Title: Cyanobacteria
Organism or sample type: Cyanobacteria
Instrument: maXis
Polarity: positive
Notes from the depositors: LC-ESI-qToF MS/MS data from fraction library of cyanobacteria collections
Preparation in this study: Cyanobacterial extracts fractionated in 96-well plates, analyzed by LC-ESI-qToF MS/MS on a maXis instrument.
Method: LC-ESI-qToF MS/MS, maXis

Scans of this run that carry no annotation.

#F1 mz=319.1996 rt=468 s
Product m/z	relative abundance
123.021	706
188.877	896
234.883	999
273.256	637
284.276	672
317.106	758
317.222	500
317.255	723

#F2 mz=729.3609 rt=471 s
Product m/z	relative abundance
189.091	759
208.138	599
211.137	692
217.112	679
260.107	599
267.164	732
312.294	573
313.269	639
329.235	586
371.218	613
378.194	706
391.981	652
421.726	613
471.196	626
517.503	613
539.284	732
626.808	759
685.383	706
726.423	586
726.903	746
727.425	999
727.464	812

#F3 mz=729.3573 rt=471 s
Product m/z	relative abundance
114.962	929
149.061	824
179.147	806
239.061	788
243.087	859
271.149	841
288.925	824
405.306	788
479.227	893
507.395	876
564.275	876
564.454	946
575.291	824
633.442	841
663.288	771
664.185	824
666.408	806
699.378	999
718.291	981
725.503	788
726.407	771
727.455	929

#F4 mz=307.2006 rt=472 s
Product m/z	relative abundance
98.978	523
107.084	596
136.124	330
170.949	367
177.089	422
187.150	449
213.015	321
220.934	248
223.182	486
228.102	367
259.241	412
260.244	467
265.010	367
276.704	412
288.917	376
305.156	999
305.210	220
305.241	632
305.264	357

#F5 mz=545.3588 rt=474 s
Product m/z	relative abundance
180.992	832
183.065	832
211.137	799
301.240	766
331.847	749
358.380	733
359.206	749
366.171	799
377.080	749
384.180	733
406.180	866
419.200	866
419.277	916
433.158	866
462.247	783
498.490	749
507.490	999
507.993	883
511.320	799
526.988	949
530.301	866
543.255	866

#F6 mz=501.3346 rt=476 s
Product m/z	relative abundance
134.036	525
158.968	912
182.054	474
195.119	687
219.057	999
221.073	587
226.958	724
227.960	550
235.097	500
258.082	637
281.725	624
314.150	649
332.159	687
381.206	537
387.679	525
420.182	487
437.675	562
449.076	500
456.337	512
469.204	500
486.336	525
497.240	500

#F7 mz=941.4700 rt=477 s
Product m/z	relative abundance
271.081	374
294.935	274
346.081	274
347.094	468
363.088	626
405.138	351
463.141	549
469.277	319
527.278	293
535.165	508
577.209	274
627.375	293
631.330	990
673.336	329
703.353	999
704.360	374
745.403	338
773.430	517
814.468	324
895.517	293
923.536	360
924.533	310

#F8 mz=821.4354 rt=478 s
Product m/z	relative abundance
143.085	333
156.063	354
218.101	361
244.093	347
250.127	340
258.184	347
313.278	553
345.158	347
362.926	333
363.901	319
394.332	623
447.243	312
484.310	411
485.919	312
487.113	333
497.309	872
502.792	312
567.283	376
709.448	326
737.439	347
740.327	333
819.489	999

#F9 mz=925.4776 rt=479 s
Product m/z	relative abundance
125.940	42
217.088	54
228.949	48
257.085	39
267.087	38
271.991	40
280.990	38
286.248	37
288.975	50
329.982	42
479.370	38
583.245	52
675.990	43
677.977	38
767.357	51
789.990	50
799.392	38
808.391	47
921.143	38
922.007	999
923.012	218
923.530	46

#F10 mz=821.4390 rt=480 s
Product m/z	relative abundance
121.101	333
147.117	326
226.956	595
251.131	439
314.279	347
347.178	326
356.758	468
452.112	368
497.305	999
498.308	453
507.331	376
523.405	397
564.391	361
565.267	666
570.283	340
625.452	326
708.298	361
723.514	347
728.774	361
773.428	333
818.499	545
819.503	496

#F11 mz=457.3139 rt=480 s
Product m/z	relative abundance
157.044	982
180.003	655
208.060	753
240.018	655
243.015	753
275.031	639
303.093	688
327.082	720
343.260	622
355.215	655
372.169	737
379.087	606
389.730	999
392.682	704
410.957	671
415.297	671
419.227	884
439.350	704
447.289	934
454.429	639
455.282	802
455.326	900

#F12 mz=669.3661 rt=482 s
Product m/z	relative abundance
127.054	199
135.003	203
173.123	231
195.092	264
203.053	361
226.955	282
239.242	208
240.238	208
305.137	208
314.284	333
324.895	227
392.197	231
413.181	546
455.805	208
493.392	208
497.309	999
498.312	268
503.439	203
557.370	236
592.409	236
666.314	208
666.904	287
